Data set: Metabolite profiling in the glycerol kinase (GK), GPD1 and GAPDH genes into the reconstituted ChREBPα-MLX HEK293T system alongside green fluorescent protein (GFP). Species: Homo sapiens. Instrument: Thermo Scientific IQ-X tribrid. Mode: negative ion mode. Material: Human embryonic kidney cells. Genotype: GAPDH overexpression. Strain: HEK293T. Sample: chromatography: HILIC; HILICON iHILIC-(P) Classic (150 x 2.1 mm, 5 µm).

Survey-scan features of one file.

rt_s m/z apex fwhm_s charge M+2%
89 157.123 4.1e7 4 1 -
89 171.139 1.4e7 4 - -
89 89.024 9.8e5 48 - -
89 116.959 6.9e5 6 - -
89 273.098 5.3e5 4 - -
89 116.928 5.0e5 4 - -
89 248.973 4.6e5 4 - -
89 234.077 4.6e5 6 - -
89 229.144 4.6e5 4 - -
89 134.894 4.4e5 13 - -
89 215.129 3.3e5 4 - -
89 285.207 3.3e5 4 1 -
89 227.165 2.8e5 4 - -
89 166.054 2.6e5 18 - -
89 255.233 2.6e5 4 1 -
89 273.134 2.6e5 34 - -
89 243.196 2.5e5 4 - -
89 138.941 2.4e5 4 - -
89 243.160 2.2e5 4 - -
89 96.960 2.2e5 4 - -
89 255.160 2.1e5 4 - -
89 315.254 2.0e5 4 - -
89 257.939 2.0e5 4 - -
90 94.980 1.4e6 16 1 -
90 213.149 1.0e6 6 1 -
90 173.118 9.2e5 6 1 -
90 76.970 4.2e5 15 - -
90 177.092 4.0e5 6 - -
90 200.093 2.9e5 6 - -
90 190.087 2.7e5 6 - -
90 249.113 2.6e5 6 - -
90 243.123 2.2e5 10 - -
90 227.129 2.1e5 12 1 -
90 156.103 2.0e5 6 - -
92 143.107 1.1e7 6 1 -
92 115.040 6.0e6 6 1 -
92 211.097 5.1e5 6 1 -
92 142.051 3.6e5 6 - -
92 215.165 3.4e5 9 1 -
93 229.108 6.8e5 6 1 -
93 172.991 3.2e5 6 - -
93 241.108 3.1e5 22 1 -
93 201.113 2.1e5 13 - -
95 112.985 1.8e6 7 - -
95 145.087 6.0e5 7 1 -
95 285.126 4.5e5 7 1 -
95 159.102 3.8e5 10 - -
95 185.118 3.2e5 10 1 -
95 257.103 2.8e5 13 1 -
95 182.046 2.0e5 7 - -
96 122.967 1.3e6 6 - -
96 100.985 1.1e6 6 - -
96 215.092 8.3e5 9 1 -
96 166.957 3.7e5 9 - -
96 204.913 3.6e5 10 - -
96 169.048 3.3e5 6 - -
96 101.061 2.7e5 7 - -
96 138.941 2.3e5 6 - -
98 129.055 5.8e7 7 1 1
98 130.059 4.1e6 6 1 -
98 87.009 2.3e6 6 1 -
98 185.082 1.1e6 6 1 -
98 597.304 1.1e6 6 1 -
98 599.319 1.0e6 6 1 6
98 112.052 7.9e5 73 - -
98 159.066 5.4e5 7 1 -
98 522.283 3.4e5 6 1 -
98 242.176 3.2e5 4 - -
98 85.066 2.8e5 6 - -
98 524.298 2.7e5 7 - -
98 619.287 2.4e5 6 1 -
98 255.123 2.3e5 19 1 -
98 239.092 2.3e5 16 - -
98 175.097 2.3e5 10 - -
98 213.113 2.2e5 10 1 -
99 171.102 1.2e6 12 1 -
99 289.129 3.1e5 9 1 26
99 257.139 2.1e5 16 1 -
100 241.144 5.2e5 9 1 -
100 199.097 5.0e5 9 1 -
100 571.288 2.7e5 7 1 -
102 115.076 3.7e6 6 1 -
102 201.077 1.0e6 7 1 -
102 820.569 6.0e5 10 1 14
102 187.134 5.0e5 9 1 -
102 227.092 4.3e5 18 - -
102 846.585 3.7e5 7 1 19
102 187.097 3.4e5 13 1 -
102 183.102 2.7e5 10 1 -
102 189.113 2.7e5 7 - -
102 259.118 2.6e5 22 1 -
102 331.141 2.4e5 7 2 -
103 131.071 3.0e6 7 1 -
103 818.554 3.7e5 9 1 -
105 202.108 1.2e7 7 1 1
105 236.093 6.6e6 7 1 1
105 792.538 6.0e5 9 1 14
105 165.055 4.2e5 7 1 -
105 205.108 2.6e5 7 - -
106 157.087 4.6e5 15 1 -
